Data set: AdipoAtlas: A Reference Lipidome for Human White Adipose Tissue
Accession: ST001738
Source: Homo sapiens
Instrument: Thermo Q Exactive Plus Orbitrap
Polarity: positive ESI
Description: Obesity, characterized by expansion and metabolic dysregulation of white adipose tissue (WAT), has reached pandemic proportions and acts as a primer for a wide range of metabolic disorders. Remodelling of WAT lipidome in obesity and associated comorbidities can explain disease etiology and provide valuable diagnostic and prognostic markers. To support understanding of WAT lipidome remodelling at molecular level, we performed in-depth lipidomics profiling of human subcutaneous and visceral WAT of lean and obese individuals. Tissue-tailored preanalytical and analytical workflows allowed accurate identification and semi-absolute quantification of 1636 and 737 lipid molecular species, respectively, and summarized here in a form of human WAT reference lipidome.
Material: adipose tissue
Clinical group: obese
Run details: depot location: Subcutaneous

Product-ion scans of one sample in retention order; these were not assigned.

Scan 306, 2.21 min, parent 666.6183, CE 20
dominant [60-100%]: [59.050 117.091]
major [25-60%]: [175.133]
minor [5-25%]: [87.045 115.076 118.095 133.085 177.112 233.174 283.264]

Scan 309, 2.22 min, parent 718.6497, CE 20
dominant [60-100%]: [59.050 89.061 133.086 184.073]
major [25-60%]: [177.112 335.108 715.410]

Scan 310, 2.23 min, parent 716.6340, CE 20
dominant [60-100%]: [89.060 101.060 133.086]
major [25-60%]: [59.050 117.091 177.112]
minor [5-25%]: [87.045 175.133 233.175 503.305]

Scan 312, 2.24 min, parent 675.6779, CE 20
dominant [60-100%]: [267.124 323.185 324.188 434.189 472.241 490.251 528.302]
major [25-60%]: [59.050 117.091 433.188]

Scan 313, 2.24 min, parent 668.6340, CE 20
dominant [60-100%]: [59.050 89.060 227.201 412.311]
major [25-60%]: [73.029 201.140 214.867 223.786 369.298 519.779]

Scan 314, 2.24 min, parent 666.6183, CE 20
dominant [60-100%]: [59.050 117.091]
major [25-60%]: [175.133]
minor [5-25%]: [57.034 87.045 115.076 133.086 176.136 233.176 283.263]

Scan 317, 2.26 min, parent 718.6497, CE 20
dominant [60-100%]: [89.060 133.086 184.074 259.171 310.230]
major [25-60%]: [117.092 125.869 245.134 372.296 536.794]

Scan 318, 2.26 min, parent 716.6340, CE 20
dominant [60-100%]: [89.060 101.060 133.086]
major [25-60%]: [59.050 117.091 177.112]
minor [5-25%]: [131.071 175.133 385.812 503.303]

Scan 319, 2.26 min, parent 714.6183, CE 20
dominant [60-100%]: [283.263]
minor [5-25%]: [59.050 89.060 101.060 117.091 133.086 177.112 413.308 426.902 440.931]

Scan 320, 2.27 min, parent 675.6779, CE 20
dominant [60-100%]: [323.185 324.189 434.188 528.304]
major [25-60%]: [267.122 416.179 433.185 472.241 489.246 490.253]

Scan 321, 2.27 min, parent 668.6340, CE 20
dominant [60-100%]: [59.050 133.087 412.311]
major [25-60%]: [89.060 117.091 196.998 199.133 271.981 317.031 396.762]

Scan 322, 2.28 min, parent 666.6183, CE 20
dominant [60-100%]: [59.050 117.091]
major [25-60%]: [175.133]
minor [5-25%]: [89.060 115.076 133.086 177.112 202.948 233.175 283.263]

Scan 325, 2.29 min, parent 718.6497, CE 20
dominant [60-100%]: [71.075 71.080]
major [25-60%]: [71.082]
minor [5-25%]: [59.050 73.029 89.060 133.086 144.916 184.073 273.013]

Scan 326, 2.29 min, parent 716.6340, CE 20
dominant [60-100%]: [89.060 133.086]
major [25-60%]: [59.050 101.060 177.112]
minor [5-25%]: [87.045 117.091 309.278 385.813 503.308]

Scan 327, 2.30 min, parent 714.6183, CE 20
dominant [60-100%]: [283.263]
minor [5-25%]: [59.050 89.060 101.060 109.133 117.091 133.086 162.910 258.975 430.283]

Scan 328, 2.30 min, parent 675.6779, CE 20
dominant [60-100%]: [323.186 324.189 433.186 434.190 472.241 490.253 528.305]
major [25-60%]: [267.123 416.178 489.250]

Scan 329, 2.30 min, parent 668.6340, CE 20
dominant [60-100%]: [59.050 199.133 412.312 650.536]
major [25-60%]: [87.045 89.060 133.087 227.201 412.220 551.508]

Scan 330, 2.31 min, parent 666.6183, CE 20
dominant [60-100%]: [59.050 117.091]
major [25-60%]: [175.133]
minor [5-25%]: [60.053 89.060 115.075 118.095 233.175 283.262 367.278]

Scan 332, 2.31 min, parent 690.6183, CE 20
dominant [60-100%]: [59.050 133.085 171.138 378.267]
major [25-60%]: [89.060 117.091 124.081 329.097 512.056 653.786]

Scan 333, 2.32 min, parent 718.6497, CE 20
dominant [60-100%]: [59.050 89.060 133.086 259.169]
major [25-60%]: [73.030 184.075 215.915 297.341 317.964 424.095]

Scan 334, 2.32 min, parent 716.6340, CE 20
dominant [60-100%]: [89.060 133.086]
major [25-60%]: [71.079 101.060 177.112 503.303]
minor [5-25%]: [59.050 87.045 117.091 385.813]

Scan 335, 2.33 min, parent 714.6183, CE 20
dominant [60-100%]: [283.262]
major [25-60%]: [89.060 133.086]
minor [5-25%]: [59.050 94.909 101.060 117.091 398.752 413.304 441.337]

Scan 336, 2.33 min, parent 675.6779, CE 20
dominant [60-100%]: [267.123 323.185 324.189 434.189 472.241 490.252 528.304]
major [25-60%]: [415.175 416.178 433.186]

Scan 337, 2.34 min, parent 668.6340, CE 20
dominant [60-100%]: [59.050 412.310]
major [25-60%]: [199.134 313.272 409.332 650.536]
minor [5-25%]: [83.087 222.880 503.095 650.892]

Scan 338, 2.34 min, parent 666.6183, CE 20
dominant [60-100%]: [59.050 117.091]
major [25-60%]: [175.133]
minor [5-25%]: [57.034 89.060 99.081 115.076 227.201 233.175 283.262]

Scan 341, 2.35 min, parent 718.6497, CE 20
dominant [60-100%]: [89.060 133.086]
major [25-60%]: [59.050 134.089 184.074 278.150]

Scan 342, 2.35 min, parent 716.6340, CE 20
dominant [60-100%]: [89.060 133.086]
major [25-60%]: [101.060 177.112 503.306]
minor [5-25%]: [59.050 117.091 221.138 385.813 475.195]

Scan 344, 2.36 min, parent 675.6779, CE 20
dominant [60-100%]: [323.185 324.189 433.186 434.189 472.241 490.252 528.304]
major [25-60%]: [267.122 268.126 416.178]

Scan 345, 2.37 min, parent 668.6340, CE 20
dominant [60-100%]: [412.310]
major [25-60%]: [59.050 73.029 117.092 227.200 650.533]
minor [5-25%]: [175.133 199.133 308.820 450.440]

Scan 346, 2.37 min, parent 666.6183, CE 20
dominant [60-100%]: [59.050 117.091]
major [25-60%]: [175.133]
minor [5-25%]: [57.034 89.060 115.076 118.095 233.175 283.262 523.697]

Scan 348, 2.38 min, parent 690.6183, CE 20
dominant [60-100%]: [59.050 378.267]
major [25-60%]: [117.091 175.133]

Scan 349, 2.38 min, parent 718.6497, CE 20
dominant [60-100%]: [89.060 133.086 177.112]
major [25-60%]: [55.919 59.050 65.932 111.006 184.073 259.167 337.157]

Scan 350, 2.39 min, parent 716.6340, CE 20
dominant [60-100%]: [89.060 133.086]
major [25-60%]: [177.112]
minor [5-25%]: [59.050 87.045 101.060 117.091 221.138 385.812 503.306]

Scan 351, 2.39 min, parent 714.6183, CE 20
dominant [60-100%]: [283.263]
major [25-60%]: [89.060 133.086]
minor [5-25%]: [59.050 117.091 164.920 177.113 332.344 388.348 561.305]

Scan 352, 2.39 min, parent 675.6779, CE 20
dominant [60-100%]: [71.077 323.185 324.189 434.190 472.240 490.252 528.304]
major [25-60%]: [267.122 416.180 433.185]

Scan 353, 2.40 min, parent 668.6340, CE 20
dominant [60-100%]: [59.050 412.311]
major [25-60%]: [117.091 199.133 227.201 313.273 395.315 650.541]
minor [5-25%]: [369.297 457.655]

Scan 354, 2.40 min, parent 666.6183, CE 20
dominant [60-100%]: [59.050]
major [25-60%]: [117.091 175.133]
minor [5-25%]: [57.035 101.097 115.076 118.095 233.174 283.264 367.284]

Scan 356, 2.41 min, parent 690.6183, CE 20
dominant [60-100%]: [59.050 378.266]
major [25-60%]: [89.060 117.091 133.086 171.139 175.133 360.788 446.281 452.304]

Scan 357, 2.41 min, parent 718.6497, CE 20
dominant [60-100%]: [89.060 133.086]
major [25-60%]: [184.073]

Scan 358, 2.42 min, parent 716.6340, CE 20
dominant [60-100%]: [89.060 133.086]
major [25-60%]: [59.050 177.112 503.305]
minor [5-25%]: [87.045 101.060 117.091 309.133 475.198]

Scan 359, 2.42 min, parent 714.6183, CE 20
dominant [60-100%]: [283.263]
major [25-60%]: [89.060]
minor [5-25%]: [59.050 117.092 133.086 199.135 385.362 441.334 458.845 467.820]

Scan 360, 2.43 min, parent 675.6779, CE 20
dominant [60-100%]: [59.050 323.186 324.189 434.189 490.249 528.305]
major [25-60%]: [117.091 267.122 433.185 472.241]

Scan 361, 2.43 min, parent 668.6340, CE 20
dominant [60-100%]: [71.075]
major [25-60%]: [59.050 71.079 71.082 412.310]
minor [5-25%]: [89.061 115.076 117.091 199.133 313.273]

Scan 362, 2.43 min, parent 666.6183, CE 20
dominant [60-100%]: [59.050]
major [25-60%]: [117.091 175.133]
minor [5-25%]: [89.060 118.095 176.136 233.175 234.178 283.261 291.216]

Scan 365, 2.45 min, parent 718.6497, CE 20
dominant [60-100%]: [89.060 133.086 177.112]
major [25-60%]: [59.050 117.091 184.074 319.968 337.127]

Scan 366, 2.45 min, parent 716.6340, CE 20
dominant [60-100%]: [89.060 133.086]
major [25-60%]: [59.050 101.060 177.112 503.306]
minor [5-25%]: [87.045 117.091 175.133 475.194]

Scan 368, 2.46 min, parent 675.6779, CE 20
dominant [60-100%]: [59.050 117.092]
major [25-60%]: [323.185 324.188 433.186 434.190 490.250 528.306]
minor [5-25%]: [416.176 489.247]

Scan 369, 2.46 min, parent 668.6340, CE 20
dominant [60-100%]: [59.050 412.309]
major [25-60%]: [52.961 58.988 117.091 199.132 318.847 494.457 517.403 650.534]

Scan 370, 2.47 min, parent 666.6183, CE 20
dominant [60-100%]: [59.050 71.077]
major [25-60%]: [117.091 175.133]
minor [5-25%]: [57.034 89.060 115.076 133.086 233.174 283.262]

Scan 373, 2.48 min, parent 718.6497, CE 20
dominant [60-100%]: [59.050 89.061 184.073]
major [25-60%]: [112.976 533.340 555.579]

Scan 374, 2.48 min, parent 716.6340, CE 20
dominant [60-100%]: [59.050 89.060 101.060 133.086]
major [25-60%]: [117.092 175.133 177.112 309.133 475.195 503.303]

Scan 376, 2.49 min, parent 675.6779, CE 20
dominant [60-100%]: [59.050 117.091]
major [25-60%]: [115.076 175.133 472.245]
minor [5-25%]: [89.060 133.087 222.776 306.850 324.186]

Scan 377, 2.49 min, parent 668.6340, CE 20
dominant [60-100%]: [59.050]
major [25-60%]: [60.066 117.091 133.086 199.132 356.804 412.313 443.782 498.431 548.279]

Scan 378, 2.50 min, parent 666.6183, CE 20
dominant [60-100%]: [59.050 117.091]
major [25-60%]: [175.133]
minor [5-25%]: [57.034 60.053 87.044 115.076 133.086 233.174 283.263]

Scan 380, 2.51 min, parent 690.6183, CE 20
dominant [60-100%]: [59.050 117.091]
major [25-60%]: [175.133 184.073]
minor [5-25%]: [133.086 171.137 177.112 201.884 293.961 378.268]

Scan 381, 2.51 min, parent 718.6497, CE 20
dominant [60-100%]: [59.050 89.060 115.840 145.186 184.074 199.130 203.959 273.093 378.163 709.467]

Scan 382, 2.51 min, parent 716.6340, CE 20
dominant [60-100%]: [59.050 89.060 101.060 133.086]
major [25-60%]: [117.092 177.112 309.134 365.197 457.186 475.194]

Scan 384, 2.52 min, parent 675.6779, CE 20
dominant [60-100%]: [59.050 117.091 175.132]
major [25-60%]: [89.060]
minor [5-25%]: [161.006 175.147 233.175 284.131 389.047 532.484]

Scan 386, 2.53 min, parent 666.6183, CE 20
dominant [60-100%]: [59.050]
major [25-60%]: [117.091 175.133]
minor [5-25%]: [57.034 87.045 115.076 118.095 133.086 233.175 283.266]

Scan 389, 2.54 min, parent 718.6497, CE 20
dominant [60-100%]: [133.086 184.074 545.035]
major [25-60%]: [59.050 89.060 114.085 115.004 122.053 137.919 667.354]
